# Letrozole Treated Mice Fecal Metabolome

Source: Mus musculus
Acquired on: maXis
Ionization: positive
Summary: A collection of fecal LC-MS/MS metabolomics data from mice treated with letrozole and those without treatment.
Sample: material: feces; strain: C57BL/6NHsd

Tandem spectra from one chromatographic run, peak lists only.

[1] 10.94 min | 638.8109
117.0864 : 96, 157.1199 : 34, 175.1295 : 100, 233.1725 : 92, 337.1042 : 34, 389.2453 : 52, 447.2870 : 48, 491.3162 : 34, 563.3785 : 45, 621.4095 : 45

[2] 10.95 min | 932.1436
157.1197 : 31, 175.1286 : 60, 215.1446 : 26, 233.1712 : 23, 621.4142 : 28, 737.5034 : 29, 929.1691 : 82, 929.6647 : 62, 930.1682 : 58, 932.1465 : 100

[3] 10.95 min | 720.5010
99.0771 : 30, 115.0705 : 37, 117.0870 : 100, 157.1193 : 51, 175.1298 : 89, 186.1238 : 35, 233.1727 : 96, 291.2139 : 35, 389.2486 : 32, 447.2914 : 30

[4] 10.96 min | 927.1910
117.0873 : 100, 157.1181 : 49, 159.1352 : 62, 175.1302 : 83, 186.1176 : 35, 233.1716 : 53, 291.2120 : 39, 302.2076 : 40, 679.4582 : 35, 927.1906 : 66

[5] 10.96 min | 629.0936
157.1200 : 23, 175.1257 : 21, 233.1716 : 34, 389.2518 : 54, 447.2914 : 43, 505.3369 : 42, 563.3783 : 38, 621.4156 : 30, 622.4241 : 30, 629.0920 : 100

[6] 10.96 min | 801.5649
117.0870 : 88, 157.1198 : 48, 175.1297 : 100, 233.1741 : 41, 291.2139 : 30, 621.4182 : 23, 679.4676 : 30, 737.4984 : 26, 799.5302 : 25, 799.8879 : 32

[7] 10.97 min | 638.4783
115.0702 : 32, 117.0877 : 83, 157.1176 : 55, 175.1292 : 100, 233.1727 : 70, 389.2503 : 42, 433.2751 : 33, 447.2918 : 43, 549.3610 : 35, 607.4068 : 34

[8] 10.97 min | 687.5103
115.0708 : 26, 117.0872 : 68, 157.1189 : 45, 175.1297 : 94, 186.1196 : 27, 233.1717 : 100, 291.2140 : 31, 463.2864 : 27, 621.4112 : 42, 679.4560 : 24

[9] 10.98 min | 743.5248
117.0871 : 54, 157.1182 : 54, 175.1297 : 66, 233.1720 : 100, 291.2152 : 45, 447.2954 : 44, 505.3376 : 36, 621.4147 : 36, 679.4604 : 32, 737.5012 : 43

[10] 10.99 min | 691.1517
117.0879 : 79, 133.0833 : 42, 175.1308 : 91, 176.1330 : 36, 233.1723 : 100, 405.2457 : 37, 447.2908 : 54, 463.2800 : 35, 563.3768 : 39, 679.4613 : 40

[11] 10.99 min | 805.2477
115.0708 : 33, 117.0884 : 71, 157.1186 : 36, 175.1307 : 100, 215.1423 : 47, 233.1752 : 57, 407.2996 : 32, 802.8896 : 24, 803.2188 : 25, 803.5566 : 43

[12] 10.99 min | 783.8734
115.0719 : 51, 117.0863 : 100, 133.0811 : 34, 157.1206 : 62, 173.1140 : 34, 175.1278 : 98, 215.1599 : 46, 233.1734 : 95, 273.1881 : 32, 783.8724 : 35

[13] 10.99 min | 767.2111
115.0723 : 31, 117.0863 : 100, 157.1210 : 42, 175.1323 : 26, 226.9522 : 29, 233.1733 : 50, 291.2132 : 31, 337.1063 : 23, 477.3009 : 29, 621.4246 : 25

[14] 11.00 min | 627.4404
117.0876 : 28, 175.1287 : 68, 186.1201 : 33, 233.1721 : 57, 389.2502 : 73, 447.2912 : 100, 448.2952 : 37, 505.3319 : 64, 563.3721 : 56, 621.4189 : 60

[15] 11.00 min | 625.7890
117.0864 : 74, 175.1295 : 99, 215.1440 : 50, 233.1718 : 72, 273.1835 : 40, 389.2511 : 90, 447.2920 : 100, 505.3322 : 88, 563.3762 : 64, 621.4211 : 77

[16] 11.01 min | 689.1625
115.0708 : 35, 117.0867 : 93, 157.1164 : 42, 175.1301 : 100, 233.1729 : 63, 291.2154 : 50, 347.1984 : 32, 389.2507 : 32, 505.3346 : 47, 637.4131 : 43

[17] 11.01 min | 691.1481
115.0717 : 58, 117.0869 : 74, 157.1189 : 41, 175.1300 : 100, 215.1434 : 33, 233.1723 : 85, 347.2025 : 35, 447.2895 : 39, 505.3338 : 37, 563.3723 : 45

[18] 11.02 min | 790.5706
99.0751 : 49, 115.0710 : 36, 117.0873 : 77, 133.0827 : 34, 157.1189 : 63, 175.1300 : 100, 177.1117 : 23, 233.1729 : 54, 291.2146 : 54, 445.2255 : 51

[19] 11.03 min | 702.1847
117.0863 : 53, 157.1183 : 35, 175.1296 : 100, 233.1708 : 83, 291.2130 : 39, 447.2872 : 22, 449.2687 : 26, 505.3357 : 30, 507.3100 : 23, 563.3801 : 22

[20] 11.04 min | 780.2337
115.0702 : 50, 117.0875 : 97, 157.1194 : 91, 175.1311 : 100, 177.1116 : 24, 226.9477 : 23, 233.1710 : 95, 291.2121 : 22, 349.2610 : 18, 621.4143 : 29

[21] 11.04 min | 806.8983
87.0384 : 27, 99.0767 : 25, 115.0697 : 39, 117.0866 : 91, 157.1175 : 50, 175.1302 : 100, 215.1577 : 37, 233.1716 : 85, 291.2152 : 24, 504.3153 : 26

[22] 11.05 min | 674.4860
115.0728 : 18, 117.0869 : 63, 157.1183 : 24, 175.1295 : 52, 233.1718 : 43, 337.1065 : 25, 365.1334 : 100, 389.2493 : 21, 419.2607 : 22, 447.2907 : 29

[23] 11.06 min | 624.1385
117.0859 : 95, 157.1171 : 36, 175.1293 : 99, 215.1404 : 32, 233.1724 : 54, 389.2468 : 70, 447.2901 : 100, 505.3357 : 97, 563.3768 : 58, 621.4199 : 69

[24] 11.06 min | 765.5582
99.0753 : 19, 115.0705 : 27, 117.0877 : 55, 118.0901 : 20, 157.1202 : 52, 159.1322 : 21, 175.1295 : 100, 226.9483 : 28, 233.1729 : 46, 291.2148 : 35

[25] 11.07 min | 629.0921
175.1293 : 23, 233.1723 : 22, 313.1979 : 18, 389.2495 : 32, 447.2910 : 51, 505.3309 : 35, 506.3379 : 17, 563.3776 : 30, 621.4200 : 37, 629.0914 : 100

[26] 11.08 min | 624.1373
117.0870 : 100, 175.1293 : 57, 186.1230 : 43, 233.1714 : 76, 291.2143 : 40, 389.2483 : 69, 447.2892 : 84, 505.3308 : 59, 563.3758 : 66, 621.4189 : 84

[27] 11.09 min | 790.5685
115.0716 : 19, 117.0866 : 59, 157.1207 : 27, 175.1289 : 54, 176.1313 : 32, 215.1604 : 19, 233.1701 : 100, 273.2006 : 20, 445.2312 : 50, 770.5085 : 20

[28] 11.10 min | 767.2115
115.0705 : 33, 117.0872 : 81, 157.1195 : 27, 175.1304 : 100, 186.1184 : 16, 197.1095 : 17, 215.1673 : 22, 233.1735 : 57, 291.2111 : 21, 679.4554 : 17

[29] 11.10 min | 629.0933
117.0878 : 22, 186.1205 : 22, 233.1717 : 22, 389.2476 : 41, 438.2865 : 19, 447.2909 : 52, 505.3375 : 35, 563.3759 : 22, 621.4202 : 32, 629.0903 : 100

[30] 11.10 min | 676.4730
117.0865 : 3, 157.1182 : 3, 175.1294 : 5, 233.1731 : 4, 337.1031 : 50, 338.1054 : 7, 365.1342 : 100, 366.1375 : 12, 419.2621 : 2, 505.3368 : 3

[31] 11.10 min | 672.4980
115.0718 : 22, 117.0876 : 61, 175.1307 : 100, 215.1593 : 26, 233.1720 : 85, 291.2164 : 29, 419.2603 : 24, 477.3017 : 27, 563.3754 : 27, 651.4256 : 24

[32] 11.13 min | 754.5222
99.0766 : 33, 115.0723 : 33, 117.0875 : 67, 157.1180 : 65, 159.1334 : 29, 175.1305 : 94, 177.1085 : 28, 233.1701 : 100, 447.2924 : 29, 563.3596 : 30

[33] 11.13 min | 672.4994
117.0871 : 66, 157.1176 : 48, 175.1292 : 100, 176.1310 : 37, 186.1186 : 43, 233.1711 : 85, 291.2147 : 57, 419.2629 : 42, 447.2884 : 40, 563.3710 : 38

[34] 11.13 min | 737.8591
115.0731 : 23, 117.0873 : 100, 157.1196 : 60, 175.1297 : 85, 233.1724 : 51, 291.2175 : 26, 337.1056 : 21, 447.2941 : 26, 505.3320 : 21, 621.4233 : 24

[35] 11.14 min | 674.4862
115.0717 : 36, 117.0868 : 100, 175.1301 : 80, 233.1727 : 83, 291.2142 : 37, 337.1015 : 43, 365.1342 : 93, 447.2934 : 44, 477.3043 : 38, 621.4185 : 44

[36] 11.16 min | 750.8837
115.0716 : 51, 117.0871 : 58, 133.0809 : 26, 157.1187 : 87, 175.1283 : 100, 186.1188 : 20, 233.1704 : 50, 234.1751 : 20, 291.2194 : 24, 349.2556 : 22

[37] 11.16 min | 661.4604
115.0723 : 32, 117.0856 : 100, 157.1199 : 60, 175.1303 : 81, 233.1716 : 70, 291.2169 : 50, 389.2526 : 28, 433.2758 : 27, 447.2898 : 35, 505.3293 : 32

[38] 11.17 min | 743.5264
117.0871 : 90, 157.1203 : 41, 175.1294 : 76, 186.1214 : 67, 233.1732 : 100, 389.2519 : 53, 447.2937 : 46, 505.3337 : 46, 563.3764 : 51, 621.4235 : 47

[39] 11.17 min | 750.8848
115.0724 : 50, 117.0875 : 89, 157.1185 : 62, 175.1292 : 100, 215.1630 : 19, 233.1726 : 71, 291.2179 : 39, 333.1871 : 17, 391.2299 : 15, 405.2467 : 14

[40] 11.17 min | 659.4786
115.0724 : 41, 117.0866 : 99, 157.1190 : 53, 175.1299 : 64, 233.1729 : 100, 291.2215 : 30, 433.2737 : 41, 447.2984 : 33, 563.3745 : 30, 621.4144 : 33

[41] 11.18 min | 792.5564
117.0869 : 100, 157.1189 : 34, 175.1299 : 71, 176.1330 : 24, 215.1442 : 21, 233.1729 : 70, 291.2159 : 48, 352.8982 : 22, 389.2481 : 25, 770.5178 : 22

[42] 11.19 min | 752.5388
87.0397 : 21, 115.0716 : 21, 117.0872 : 100, 157.1195 : 50, 175.1298 : 76, 177.1113 : 20, 206.1358 : 20, 233.1731 : 58, 291.2182 : 32, 505.3362 : 21

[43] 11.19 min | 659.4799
115.0714 : 23, 117.0871 : 69, 157.1188 : 36, 175.1299 : 100, 233.1746 : 86, 291.2132 : 32, 371.2376 : 24, 433.2747 : 23, 447.2903 : 42, 563.3759 : 26

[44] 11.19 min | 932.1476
175.1318 : 38, 186.1204 : 26, 215.1433 : 21, 563.3799 : 22, 621.4203 : 26, 679.4620 : 32, 929.1669 : 66, 929.6621 : 91, 930.1672 : 49, 932.1456 : 100

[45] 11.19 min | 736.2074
115.0711 : 55, 117.0877 : 41, 133.0858 : 19, 137.1017 : 23, 157.1188 : 37, 175.1304 : 100, 226.9506 : 34, 233.1735 : 69, 234.1744 : 22, 291.2160 : 35

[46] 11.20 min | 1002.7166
157.1238 : 17, 175.1285 : 39, 176.1338 : 17, 233.1723 : 22, 244.1599 : 23, 264.1848 : 21, 447.3159 : 16, 999.7406 : 36, 1000.7463 : 26, 1002.7253 : 100

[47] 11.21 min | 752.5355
87.0375 : 18, 99.0755 : 27, 115.0720 : 20, 117.0868 : 78, 157.1194 : 51, 175.1290 : 100, 233.1713 : 53, 291.2155 : 19, 389.2503 : 16, 447.2862 : 21

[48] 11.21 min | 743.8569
117.0872 : 71, 157.1188 : 85, 175.1288 : 95, 186.1202 : 62, 233.1722 : 100, 389.2454 : 49, 447.2933 : 63, 505.3351 : 59, 621.4155 : 60, 741.4929 : 49

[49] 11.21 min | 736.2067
117.0877 : 100, 133.0821 : 30, 157.1194 : 83, 175.1300 : 97, 186.1177 : 55, 226.9478 : 25, 233.1721 : 89, 291.2106 : 31, 505.3328 : 25, 679.4701 : 26

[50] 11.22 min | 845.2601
117.0870 : 54, 157.1194 : 23, 175.1287 : 100, 215.1602 : 36, 226.9489 : 23, 233.1709 : 43, 331.2360 : 19, 362.9298 : 19, 843.7247 : 18, 845.2626 : 39

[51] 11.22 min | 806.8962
87.0400 : 21, 115.0728 : 43, 117.0877 : 100, 157.1175 : 38, 159.1310 : 29, 175.1280 : 78, 226.9475 : 20, 233.1683 : 56, 802.8919 : 20, 803.8774 : 21

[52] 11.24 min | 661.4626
115.0703 : 53, 117.0877 : 81, 175.1281 : 70, 233.1712 : 56, 389.2496 : 52, 433.2741 : 49, 447.2922 : 100, 491.3162 : 38, 505.3329 : 46, 607.4087 : 40

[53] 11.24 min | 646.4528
99.0769 : 7, 117.0856 : 18, 175.1302 : 25, 233.1753 : 16, 337.1030 : 100, 389.2535 : 14, 447.2925 : 9, 505.3281 : 16, 563.3706 : 11, 621.4297 : 7

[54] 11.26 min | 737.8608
99.0774 : 44, 115.0711 : 25, 117.0873 : 82, 157.1206 : 42, 175.1292 : 100, 215.1607 : 27, 233.1729 : 75, 291.2147 : 32, 505.3336 : 21, 679.4624 : 24

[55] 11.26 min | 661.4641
117.0871 : 72, 157.1191 : 55, 175.1311 : 100, 233.1715 : 97, 389.2485 : 46, 433.2778 : 58, 447.2938 : 55, 491.3166 : 61, 563.3772 : 75, 607.4073 : 49

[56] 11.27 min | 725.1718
117.0854 : 57, 157.1189 : 29, 175.1303 : 97, 186.1224 : 31, 233.1712 : 100, 273.1825 : 27, 389.2473 : 26, 419.2631 : 22, 447.2938 : 31, 709.4731 : 26

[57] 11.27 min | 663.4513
115.0714 : 79, 117.0870 : 70, 175.1337 : 55, 389.2495 : 43, 433.2772 : 52, 447.2883 : 61, 460.3041 : 38, 467.3087 : 43, 489.3182 : 39, 663.4506 : 100

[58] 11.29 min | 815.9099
117.0865 : 42, 133.0816 : 19, 157.1194 : 43, 173.1139 : 21, 175.1288 : 100, 226.9482 : 22, 233.1719 : 66, 273.2029 : 18, 812.5510 : 21, 815.9209 : 17

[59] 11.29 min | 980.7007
117.0871 : 30, 175.1314 : 40, 176.1327 : 20, 233.1708 : 46, 273.1817 : 40, 299.7280 : 19, 329.2544 : 21, 978.2307 : 28, 978.7335 : 18, 980.7011 : 100

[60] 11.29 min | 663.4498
117.0862 : 27, 157.1180 : 42, 175.1318 : 38, 389.2492 : 32, 409.2623 : 30, 433.2754 : 39, 447.2888 : 24, 505.3318 : 26, 621.4242 : 40, 663.4522 : 100

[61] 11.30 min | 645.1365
117.0860 : 90, 157.1208 : 45, 175.1295 : 97, 233.1728 : 100, 389.2486 : 57, 447.2923 : 94, 467.3071 : 44, 505.3316 : 56, 563.3724 : 66, 621.4160 : 66

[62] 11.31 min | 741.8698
117.0876 : 69, 157.1177 : 81, 175.1302 : 100, 215.1436 : 60, 233.1740 : 100, 244.1622 : 58, 389.2513 : 58, 505.3388 : 42, 621.4172 : 45, 679.4644 : 45

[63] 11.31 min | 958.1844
117.0872 : 36, 157.1192 : 80, 175.1289 : 47, 186.1224 : 29, 215.1504 : 33, 233.1737 : 50, 273.1857 : 49, 955.7111 : 60, 956.2228 : 52, 958.1831 : 100

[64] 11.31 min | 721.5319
115.0715 : 39, 117.0858 : 69, 135.0979 : 22, 157.1191 : 86, 175.1298 : 100, 197.1114 : 24, 215.1588 : 26, 233.1737 : 78, 291.2146 : 30, 505.3308 : 25

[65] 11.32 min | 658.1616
115.0718 : 54, 117.0859 : 67, 157.1198 : 56, 175.1292 : 100, 233.1711 : 93, 433.2758 : 54, 447.2953 : 63, 505.3336 : 39, 549.3583 : 41, 563.3743 : 53

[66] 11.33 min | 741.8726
117.0874 : 93, 157.1208 : 46, 175.1305 : 100, 215.1447 : 53, 233.1714 : 100, 291.2152 : 60, 409.2651 : 50, 447.2923 : 59, 563.3756 : 49, 679.4655 : 53

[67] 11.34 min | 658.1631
117.0869 : 82, 157.1214 : 70, 175.1294 : 100, 233.1744 : 86, 291.2124 : 31, 389.2481 : 42, 447.2946 : 44, 491.3201 : 33, 505.3347 : 54, 621.4168 : 36

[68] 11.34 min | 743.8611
117.0859 : 28, 157.1172 : 32, 175.1286 : 29, 233.1744 : 62, 438.2896 : 21, 679.4637 : 20, 740.8307 : 54, 741.1629 : 100, 741.5028 : 81, 741.8315 : 30

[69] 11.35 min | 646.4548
117.0866 : 58, 157.1195 : 30, 175.1304 : 56, 233.1721 : 59, 337.1042 : 100, 389.2509 : 60, 447.2914 : 59, 505.3334 : 53, 563.3787 : 40, 621.4197 : 37

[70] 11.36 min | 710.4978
99.0774 : 5, 117.0875 : 17, 157.1217 : 7, 175.1304 : 13, 233.1732 : 10, 365.1348 : 100, 366.1376 : 38, 367.1417 : 7, 389.2464 : 6, 447.2958 : 7

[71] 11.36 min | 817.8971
101.0910 : 29, 115.0721 : 59, 117.0864 : 57, 157.1172 : 100, 175.1287 : 74, 233.1703 : 40, 815.5746 : 30, 815.6917 : 30, 816.2479 : 25, 817.8953 : 30

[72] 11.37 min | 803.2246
115.0722 : 36, 117.0864 : 62, 133.0835 : 42, 157.1203 : 42, 175.1324 : 100, 233.1750 : 97, 563.3740 : 39, 621.4150 : 31, 795.5486 : 35, 803.2150 : 35

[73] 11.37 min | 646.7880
117.0861 : 17, 175.1297 : 16, 186.1217 : 15, 233.1718 : 12, 337.1027 : 100, 389.2498 : 14, 447.2916 : 19, 505.3319 : 16, 563.3774 : 13, 621.4143 : 13

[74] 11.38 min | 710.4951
115.0702 : 10, 117.0884 : 17, 157.1193 : 13, 175.1291 : 15, 233.1736 : 15, 291.2121 : 7, 365.1349 : 100, 366.1376 : 43, 367.1418 : 8, 463.2818 : 8

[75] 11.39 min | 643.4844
117.0864 : 100, 157.1174 : 49, 175.1300 : 83, 233.1719 : 86, 291.2139 : 33, 389.2507 : 62, 447.2935 : 82, 505.3336 : 91, 563.3710 : 69, 621.4182 : 44

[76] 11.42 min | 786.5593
99.0765 : 27, 115.0721 : 30, 117.0864 : 46, 133.0773 : 25, 157.1191 : 100, 175.1297 : 83, 233.1759 : 46, 291.2202 : 36, 337.0990 : 42, 445.2272 : 63

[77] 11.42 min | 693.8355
115.0710 : 26, 117.0885 : 67, 157.1199 : 72, 175.1283 : 100, 226.9481 : 26, 233.1722 : 35, 291.2172 : 39, 337.1056 : 27, 349.2616 : 28, 679.4612 : 39

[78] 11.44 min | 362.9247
105.0299 : 100, 106.0401 : 6, 158.9763 : 6, 163.0737 : 38, 164.0769 : 7, 213.0813 : 5, 226.9401 : 6, 261.1086 : 6, 307.1592 : 6, 360.3455 : 5

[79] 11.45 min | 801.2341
99.0755 : 25, 117.0867 : 58, 157.1173 : 65, 159.1346 : 24, 175.1301 : 100, 233.1735 : 57, 291.2144 : 36, 447.3043 : 23, 505.3324 : 23, 621.4128 : 22

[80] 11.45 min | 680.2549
337.1023 : 44, 338.1081 : 8, 339.1069 : 1, 365.1337 : 100, 366.1375 : 22, 367.1426 : 3, 677.7888 : 2, 678.1207 : 1, 678.4496 : 1

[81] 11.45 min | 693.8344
117.0871 : 92, 157.1193 : 58, 175.1306 : 100, 226.9496 : 32, 233.1714 : 76, 244.1635 : 27, 291.2183 : 30, 381.1033 : 27, 447.2900 : 39, 651.4351 : 39

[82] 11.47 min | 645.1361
117.0866 : 88, 157.1193 : 43, 175.1305 : 83, 186.1197 : 56, 233.1720 : 75, 389.2499 : 65, 447.2918 : 100, 505.3324 : 89, 563.3761 : 72, 621.4219 : 60

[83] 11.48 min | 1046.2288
89.0559 : 13, 308.6943 : 10, 337.1052 : 18, 408.3080 : 10, 513.3882 : 11, 515.3915 : 12, 557.4245 : 22, 907.0986 : 12, 960.6699 : 11, 1046.2297 : 100

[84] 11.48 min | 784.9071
115.0713 : 36, 117.0874 : 79, 157.1181 : 100, 159.1371 : 28, 175.1323 : 45, 215.1630 : 36, 233.1719 : 79, 337.1020 : 39, 445.2310 : 28, 695.4557 : 30

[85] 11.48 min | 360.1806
105.0284 : 100, 106.0324 : 9, 123.1154 : 2, 163.0712 : 32, 164.0800 : 12, 165.0770 : 6, 252.1282 : 4

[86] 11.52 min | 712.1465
117.0858 : 26, 157.1190 : 28, 175.1297 : 53, 215.1438 : 23, 233.1728 : 40, 365.1339 : 44, 366.1378 : 34, 447.2909 : 29, 505.3299 : 27, 712.1503 : 100

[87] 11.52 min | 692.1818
115.0709 : 47, 117.0870 : 32, 157.1192 : 24, 175.1294 : 100, 233.1714 : 48, 389.2539 : 31, 447.2870 : 34, 477.3050 : 21, 563.3746 : 21, 679.4611 : 24

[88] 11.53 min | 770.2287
115.0701 : 23, 117.0863 : 47, 157.1175 : 44, 175.1297 : 100, 215.1590 : 19, 226.9510 : 29, 233.1714 : 60, 430.9102 : 29, 521.3219 : 20, 651.4305 : 19

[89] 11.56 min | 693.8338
115.0713 : 40, 117.0863 : 79, 157.1181 : 48, 175.1302 : 100, 233.1721 : 83, 291.2133 : 41, 477.3007 : 37, 505.3321 : 49, 563.3688 : 37, 593.3875 : 43

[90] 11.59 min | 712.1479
117.0875 : 88, 157.1193 : 62, 175.1319 : 44, 215.1407 : 43, 233.1715 : 81, 366.1360 : 46, 389.2441 : 38, 447.2906 : 57, 679.4534 : 39, 712.1465 : 100

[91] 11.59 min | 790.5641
99.0746 : 35, 115.0737 : 42, 117.0870 : 69, 157.1200 : 98, 175.1294 : 61, 197.1116 : 45, 233.1764 : 100, 447.2859 : 41, 467.3111 : 40, 788.5332 : 41

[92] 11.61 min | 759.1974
99.0761 : 27, 115.0726 : 43, 117.0861 : 96, 157.1195 : 56, 175.1301 : 100, 186.1232 : 38, 233.1712 : 80, 291.2124 : 34, 445.2307 : 51, 737.5008 : 24

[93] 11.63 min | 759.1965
117.0864 : 65, 157.1185 : 75, 175.1292 : 100, 215.1613 : 31, 233.1715 : 85, 389.2518 : 30, 445.2310 : 42, 447.2919 : 47, 621.4142 : 30, 679.4680 : 31

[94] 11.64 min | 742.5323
87.0393 : 18, 115.0703 : 32, 117.0864 : 53, 157.1185 : 59, 175.1298 : 100, 226.9480 : 22, 233.1696 : 54, 244.1628 : 23, 311.2125 : 19, 621.3998 : 20

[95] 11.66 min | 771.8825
99.0753 : 26, 115.0705 : 28, 117.0867 : 81, 157.1199 : 72, 175.1298 : 100, 215.1597 : 25, 231.1515 : 21, 233.1725 : 75, 291.2152 : 39, 407.3056 : 24

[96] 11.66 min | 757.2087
99.0754 : 20, 115.0685 : 27, 117.0856 : 46, 157.1193 : 35, 175.1298 : 100, 233.1718 : 58, 234.1715 : 24, 291.2147 : 27, 445.2279 : 43, 621.4205 : 18

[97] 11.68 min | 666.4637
115.0711 : 39, 117.0873 : 100, 157.1201 : 53, 175.1290 : 75, 226.9499 : 65, 233.1724 : 48, 291.2149 : 29, 447.2925 : 58, 505.3315 : 28, 621.4090 : 31

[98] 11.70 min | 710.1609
115.0704 : 6, 117.0885 : 13, 175.1302 : 10, 233.1748 : 7, 291.2163 : 4, 365.1344 : 100, 366.1365 : 33, 367.1412 : 4, 405.2419 : 4, 563.3714 : 5

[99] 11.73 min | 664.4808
117.0874 : 83, 175.1300 : 100, 226.9498 : 40, 233.1714 : 71, 244.1629 : 34, 389.2527 : 41, 447.2939 : 59, 505.3346 : 57, 563.3748 : 55, 621.4186 : 74

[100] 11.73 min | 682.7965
117.0861 : 7, 175.1278 : 7, 186.1223 : 8, 233.1727 : 6, 337.1025 : 51, 338.1041 : 19, 365.1330 : 100, 366.1360 : 51, 367.1399 : 11, 682.7985 : 12
